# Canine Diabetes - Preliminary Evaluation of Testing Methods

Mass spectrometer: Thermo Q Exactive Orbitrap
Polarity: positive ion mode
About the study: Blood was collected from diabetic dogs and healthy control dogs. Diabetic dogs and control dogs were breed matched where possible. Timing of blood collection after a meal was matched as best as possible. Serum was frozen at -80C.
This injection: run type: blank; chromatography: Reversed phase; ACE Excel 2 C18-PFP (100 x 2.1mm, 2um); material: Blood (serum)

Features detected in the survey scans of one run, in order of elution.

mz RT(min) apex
82.5371 10.11 3.0e5
91.5044 10.12 2.0e5
73.5316 10.12 1.4e5
295.1509 10.12 9.7e4
90.5067 10.12 4.6e5
102.0067 10.12 2.9e5
225.1112 10.13 9.6e4
88.0756 10.13 2.7e5
92.5223 10.14 4.0e5
91.5044 10.14 2.0e5
162.0756 10.15 1.3e5
90.5067 10.15 4.5e5
323.1455 10.16 1.6e5
191.1636 10.17 4.1e5
79.0178 10.17 1.8e5
311.1456 10.17 1.8e5
213.1456 10.17 6.1e5
83.5168 10.17 2.4e5
77.9985 10.17 1.3e5
90.0084 10.17 9.3e4
84.0637 10.17 3.5e5
82.5371 10.17 3.0e5
99.0138 10.17 2.3e5
73.5316 10.17 1.6e5
103.5316 10.18 1.2e5
95.0437 10.18 3.1e5
83.5168 10.18 2.5e5
82.0221 10.18 6.3e5
89.0080 10.18 1.6e5
347.2294 10.18 1.3e5
95.0445 10.19 2.3e5
82.0220 10.20 5.5e5
103.0365 10.20 2.4e5
82.5370 10.20 2.7e5
79.0178 10.22 1.9e5
74.0600 10.23 3.9e5
82.5371 10.23 2.6e5
89.0080 10.23 1.4e5
88.0756 10.24 2.7e5
349.2574 10.24 1.8e5
214.6190 10.24 9.5e4
90.5067 10.24 4.8e5
83.5168 10.24 2.5e5
91.5044 10.25 1.9e5
82.0221 10.25 6.2e5
102.0609 10.25 3.0e5
89.0080 10.25 1.6e5
102.1413 10.26 1.0e5
79.0177 10.26 1.6e5
101.9251 10.26 9.9e4
73.5316 10.27 1.5e5
82.0221 10.27 5.8e5
123.0450 10.28 1.1e5
351.2015 10.28 9.3e4
82.5371 10.29 2.9e5
265.0812 10.29 1.4e5
193.0439 10.30 1.4e5
323.1455 10.30 1.3e5
83.5168 10.32 1.8e5
73.5316 10.32 1.4e5
90.5067 10.32 5.2e5
95.0438 10.32 2.8e5
82.5371 10.32 2.7e5
73.5316 10.33 1.5e5
83.5168 10.34 2.2e5
79.0178 10.34 1.8e5
500.3782 10.35 2.0e5
227.1272 10.35 1.3e5
95.0437 10.35 2.7e5
89.0080 10.36 1.7e5
79.0177 10.36 1.6e5
73.5316 10.36 1.4e5
82.0221 10.37 5.8e5
88.5089 10.38 9.8e4
90.5067 10.38 5.0e5
82.0191 10.38 1.2e5
427.2654 10.38 1.9e5
387.2726 10.38 1.8e5
242.6321 10.38 1.1e5
381.1870 10.38 9.2e4
317.1484 10.39 1.5e5
102.0610 10.39 3.1e5
91.5044 10.39 2.2e5
291.2157 10.39 2.2e5
313.1975 10.39 2.1e5
308.2420 10.39 1.4e5
79.0177 10.40 1.9e5
73.5316 10.41 1.5e5
102.0047 10.41 2.0e5
90.5067 10.42 5.7e5
83.5168 10.43 1.9e5
82.0221 10.44 5.8e5
123.0801 10.44 1.6e5
217.1429 10.44 1.6e5
199.1322 10.44 1.4e5
102.0062 10.44 2.8e5
169.0749 10.44 1.9e5
181.1219 10.45 1.1e5
369.1875 10.46 1.2e5
83.5168 10.46 2.3e5
311.1455 10.46 1.7e5
89.0080 10.46 1.4e5
82.0221 10.46 5.6e5
222.1187 10.47 1.6e5
405.2835 10.47 7.4e5
242.6320 10.47 4.8e5
387.2728 10.47 2.3e5
422.3104 10.47 2.0e5
82.5371 10.48 3.2e5
99.0138 10.48 1.7e5
83.5168 10.48 2.1e5
89.0080 10.49 1.7e5
73.5316 10.49 1.5e5
155.1063 10.50 3.2e5
82.0221 10.51 5.9e5
90.5067 10.51 5.7e5
89.0080 10.51 1.7e5
167.5750 10.51 1.1e5
83.5168 10.51 2.2e5
79.0177 10.51 1.9e5
79.0177 10.53 1.7e5
82.0220 10.53 5.4e5
102.0070 10.53 2.8e5
73.5316 10.54 1.5e5
84.0637 10.54 3.5e5
369.1875 10.54 1.1e5
182.5986 10.55 3.9e5
89.0080 10.55 1.5e5
90.5067 10.55 5.6e5
73.5316 10.55 1.4e5
83.5168 10.56 2.1e5
89.0081 10.57 1.8e5
82.0220 10.57 4.7e5
90.5067 10.58 5.7e5
95.0438 10.58 2.7e5
82.0221 10.59 5.6e5
405.2835 10.59 3.7e5
422.3100 10.59 2.2e5
222.1186 10.59 1.7e5
242.6320 10.59 4.0e5
387.2728 10.59 3.9e5
91.5044 10.59 2.4e5
235.1297 10.60 1.6e5
213.1478 10.60 1.4e5
281.0760 10.60 1.3e5
230.1742 10.60 1.3e5
323.1454 10.60 1.8e5
83.5168 10.61 1.9e5
209.1530 10.61 1.7e5
82.5371 10.64 2.9e5
208.0388 10.64 7.3e5
90.5067 10.65 6.5e5
601.1878 10.65 1.1e5
82.0221 10.65 5.8e5
155.1427 10.65 2.2e5
79.0177 10.65 1.8e5
83.5168 10.66 2.0e5
199.1799 10.67 2.3e5
214.1794 10.67 2.2e5
73.5316 10.67 1.7e5
220.0597 10.67 9.6e4
180.5283 10.67 7.2e5
201.0416 10.67 2.4e5
359.1202 10.68 2.9e5
99.0138 10.68 1.7e5
82.5371 10.68 3.0e5
210.1846 10.71 3.5e5
83.5168 10.71 2.2e5
90.5067 10.71 6.4e5
102.0052 10.72 2.5e5
236.1614 10.72 2.2e5
232.1900 10.72 1.1e5
83.5168 10.72 1.9e5
82.0220 10.74 6.0e5
124.5434 10.74 3.2e5
558.4199 10.74 2.3e5
83.5168 10.75 1.9e5
227.1634 10.75 1.3e5
73.5316 10.76 1.5e5
70.0124 10.77 6.9e5
102.0067 10.77 3.1e5
82.5370 10.77 2.7e5
82.0191 10.77 1.2e5
151.1113 10.77 1.0e5
186.0183 10.77 1.5e5
311.1455 10.78 1.1e5
90.5067 10.79 7.4e5
95.0437 10.79 2.9e5
327.1402 10.79 1.6e5
79.0177 10.80 1.8e5
102.0613 10.80 3.2e5
83.5168 10.80 2.0e5
83.5168 10.82 2.2e5
89.0080 10.82 2.0e5
73.5316 10.82 1.3e5
88.0756 10.83 2.6e5
89.0080 10.83 1.8e5
193.9731 10.84 1.7e5
102.0064 10.85 2.8e5
89.0080 10.85 1.9e5
